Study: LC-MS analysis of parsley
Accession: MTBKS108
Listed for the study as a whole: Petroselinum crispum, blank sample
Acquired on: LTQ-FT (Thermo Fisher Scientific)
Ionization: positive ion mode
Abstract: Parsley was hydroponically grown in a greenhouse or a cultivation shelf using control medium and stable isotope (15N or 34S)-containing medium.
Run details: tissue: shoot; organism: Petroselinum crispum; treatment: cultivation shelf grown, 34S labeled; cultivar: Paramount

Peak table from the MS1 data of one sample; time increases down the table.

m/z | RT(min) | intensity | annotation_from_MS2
954.2667 | 13.92 | 1.7e5 |
310.0864 | 13.95 | 7.4e6 |
308.0909 | 13.95 | 5.0e5 |
606.1972 | 13.95 | 3.6e5 |
930.2652 | 13.95 | 3.1e5 |
326.1445 | 13.95 | 2.8e5 |
680.2334 | 13.95 | 2.8e5 |
648.1711 | 13.95 | 2.8e5 |
578.2026 | 13.95 | 1.7e5 |
694.2125 | 13.97 | 3.3e5 |
386.2019 | 13.97 | 2.8e5 |
409.1102 | 14.11 | 2.1e5 |
613.1364 | 14.22 | 1.6e5 |
242.9900 | 14.29 | 2.5e5 |
585.1049 | 14.33 | 2.1e5 |
247.0578 | 14.68 | 2.1e5 |
548.2031 | 14.68 | 1.5e5 |
381.0787 | 14.72 | 5.3e5 |
444.1559 | 14.72 | 1.5e5 |
360.1498 | 14.75 | 1.5e5 |
230.9900 | 14.98 | 3.7e5 |
423.0169 | 14.98 | 1.7e5 |
647.0734 | 15.05 | 4.1e5 |
532.1352 | 15.13 | 4.3e5 |
455.0479 | 15.20 | 1.8e5 |
417.1963 | 15.24 | 1.6e5 |
663.1413 | 15.32 | 2.5e5 |
540.1692 | 15.40 | 2.0e5 |
548.2026 | 15.75 | 3.2e5 |
444.1556 | 15.75 | 2.7e5 |
247.0578 | 15.79 | 1.9e5 |
379.0993 | 18.38 | 1.9e5 |
619.1656 | 20.23 | 2.7e5 |
930.2652 | 20.23 | 1.9e5 |
348.0702 | 20.23 | 1.8e5 |
648.1710 | 20.23 | 1.7e5 |
310.0863 | 20.27 | 3.0e6 |
664.1151 | 20.27 | 2.2e5 |
308.0909 | 20.27 | 1.9e5 |
332.1334 | 20.37 | 3.2e5 |
548.2028 | 21.38 | 9.0e5 |
444.1558 | 21.38 | 5.4e5 |
547.7000 | 21.38 | 2.1e5 |
417.1964 | 21.41 | 6.8e5 |
371.1547 | 21.41 | 3.0e5 |
247.0579 | 21.41 | 1.8e5 |
307.0790 | 21.41 | 1.7e5 |
226.1286 | 21.41 | 1.5e5 |
358.1705 | 21.53 | 2.4e5 |
470.1081 | 21.57 | 2.2e5 |
379.0998 | 21.61 | 2.5e5 |
505.2484 | 23.32 | 1.4e5 |
472.2379 | 23.42 | 1.9e5 |
502.2487 | 23.74 | 1.6e5 |
388.1810 | 23.79 | 2.3e5 |
552.2272 | 23.93 | 1.8e5 |
358.1711 | 24.97 | 1.2e6 |
698.3083 | 24.97 | 1.0e6 |
379.1005 | 24.97 | 4.2e5 |
386.2026 | 24.97 | 4.0e5 |
719.2392 | 24.97 | 3.5e5 |
265.0923 | 24.97 | 2.3e5 |
473.1878 | 24.97 | 2.0e5 |
708.2433 | 24.97 | 2.0e5 |
878.3131 | 24.97 | 2.0e5 |
538.1739 | 24.97 | 1.5e5 |
542.1186 | 25.18 | 3.6e5 |
542.1181 | 26.13 | 8.5e5 |
583.2425 | 26.30 | 3.4e5 |
328.1967 | 26.59 | 1.5e5 |
321.0947 | 26.63 | 1.8e5 |
241.0544 | 26.67 | 1.4e5 |
583.2424 | 26.75 | 8.5e5 |
472.1874 | 26.75 | 5.9e5 |
498.1397 | 26.75 | 3.7e5 | C24H22F2N5O3S+
582.7401 | 26.75 | 3.5e5 |
469.1865 | 26.75 | 1.9e5 |
568.2633 | 26.75 | 1.9e5 |
445.2285 | 26.75 | 1.6e5 |
471.6846 | 26.75 | 1.5e5 |
464.2021 | 26.75 | 1.5e5 |
328.1964 | 27.04 | 1.8e5 |
495.1108 | 27.30 | 1.4e5 |
474.1813 | 27.34 | 3.2e5 |
411.1133 | 27.34 | 1.4e5 |
474.1828 | 27.81 | 2.5e5 |
411.1145 | 27.81 | 1.6e5 |
372.1867 | 28.14 | 1.4e6 |
520.2391 | 28.14 | 1.3e6 |
726.3403 | 28.14 | 9.3e5 |
393.1165 | 28.14 | 3.9e5 |
400.2185 | 28.14 | 3.7e5 |
747.2715 | 28.14 | 2.1e5 |
913.3529 | 28.14 | 1.8e5 |
295.1030 | 28.14 | 1.8e5 |
736.2747 | 28.14 | 1.7e5 |
487.2037 | 28.14 | 1.7e5 |
559.1976 | 28.14 | 1.6e5 |
265.0924 | 28.14 | 1.6e5 |
589.1975 | 28.71 | 6.3e5 |
312.1290 | 28.71 | 4.8e5 |
525.1456 | 28.71 | 2.7e5 |
497.1142 | 28.71 | 2.6e5 |
543.1563 | 28.71 | 2.5e5 |
606.2247 | 28.71 | 2.3e5 |
479.1038 | 28.71 | 1.9e5 |
333.0585 | 28.71 | 1.8e5 |
460.1810 | 28.83 | 1.7e6 |
520.2386 | 28.87 | 2.7e5 |
526.2281 | 28.94 | 2.1e5 |
482.2018 | 28.98 | 2.2e5 |
312.1290 | 29.14 | 3.5e5 |
589.1978 | 29.14 | 2.8e5 |
729.3532 | 29.58 | 4.4e5 |
382.2071 | 29.58 | 3.0e5 |
494.1870 | 30.34 | 1.8e5 |
430.1919 | 30.65 | 5.2e5 |
314.1810 | 30.82 | 5.7e5 |
335.1105 | 30.82 | 2.3e5 |
342.2123 | 30.86 | 4.0e5 |
825.3247 | 30.94 | 2.8e5 |
446.2234 | 31.03 | 3.5e5 |
474.2546 | 31.07 | 2.0e5 |
467.1529 | 31.07 | 1.7e5 |
364.1968 | 32.02 | 4.1e5 |
392.2282 | 32.02 | 3.6e5 |
715.3161 | 32.02 | 2.9e5 |
385.1265 | 32.02 | 2.1e5 |
731.2905 | 32.02 | 1.6e5 |
693.3344 | 32.02 | 1.6e5 |
611.1613 | 32.19 | 1.7e5 | C27H31O16+
413.1417 | 32.42 | 2.1e5 |
326.1446 | 32.80 | 5.4e5 |
617.2295 | 32.80 | 2.4e5 |
634.2562 | 32.80 | 2.3e5 |
497.1143 | 32.80 | 2.1e5 |
539.1614 | 32.80 | 1.9e5 |
479.1038 | 32.80 | 1.6e5 |
347.0742 | 32.80 | 1.6e5 |
557.1720 | 32.80 | 1.6e5 |
450.1973 | 33.19 | 4.7e5 |
655.2715 | 33.61 | 6.1e5 |
687.3343 | 33.61 | 4.4e5 |
205.0974 | 33.61 | 1.6e5 |
817.2688 | 33.65 | 2.6e5 |
483.2446 | 33.65 | 1.6e5 |
651.2417 | 33.78 | 2.6e5 |
613.1771 | 33.90 | 1.4e6 |
595.1667 | 33.90 | 7.1e5 |
464.1771 | 34.09 | 6.2e5 |
625.1783 | 34.21 | 4.8e5 |
414.2344 | 34.25 | 2.7e5 |
501.2197 | 34.25 | 1.4e5 |
386.2025 | 34.29 | 1.2e6 |
754.3731 | 34.29 | 5.8e5 |
407.1325 | 34.29 | 2.2e5 |
649.2927 | 34.82 | 2.3e5 |
342.1762 | 34.82 | 1.9e5 |
611.1617 | 34.90 | 3.6e5 |
597.1824 | 35.28 | 3.5e5 |
398.2027 | 35.49 | 2.9e5 |
541.2770 | 35.61 | 1.4e5 |
543.2556 | 35.77 | 8.1e5 |
463.1244 | 35.77 | 4.0e5 |
487.2085 | 35.84 | 6.7e5 |
469.2557 | 35.84 | 1.5e5 |
611.1620 | 35.99 | 1.1e6 |
344.1345 | 36.07 | 4.4e5 |
485.2226 | 36.15 | 3.4e6 |
817.2219 | 36.22 | 5.9e5 |
516.1945 | 36.22 | 1.8e5 |
487.1934 | 36.38 | 7.3e5 |
641.1715 | 36.42 | 3.1e6 |
595.1654 | 36.73 | 4.6e6 |
787.2088 | 36.80 | 2.6e6 |
355.1029 | 36.88 | 6.6e5 |
757.2001 | 36.96 | 3.3e5 |
480.2455 | 37.00 | 1.7e5 |
389.2180 | 37.08 | 1.4e5 |
420.1869 | 37.19 | 1.3e6 |
822.3420 | 37.19 | 3.5e5 |
448.2189 | 37.19 | 2.5e5 |
441.1169 | 37.23 | 1.6e5 |
760.2678 | 37.31 | 4.3e5 |
358.1129 | 37.42 | 5.7e5 |
697.1617 | 37.46 | 2.9e6 |
519.2456 | 37.54 | 3.9e5 |
387.2026 | 37.54 | 2.9e5 |
831.2369 | 37.57 | 1.4e6 |
441.2345 | 37.61 | 2.4e5 |
727.2108 | 37.61 | 1.6e5 |
727.1703 | 37.96 | 8.7e6 |
521.2043 | 38.03 | 4.0e5 |
771.2178 | 38.07 | 6.7e5 |
406.2453 | 38.07 | 1.8e5 |
697.1649 | 38.14 | 3.1e5 |
441.2337 | 38.18 | 1.3e6 |
309.1915 | 38.21 | 2.0e5 |
458.2615 | 38.21 | 1.5e5 |
485.2249 | 38.25 | 1.4e5 |
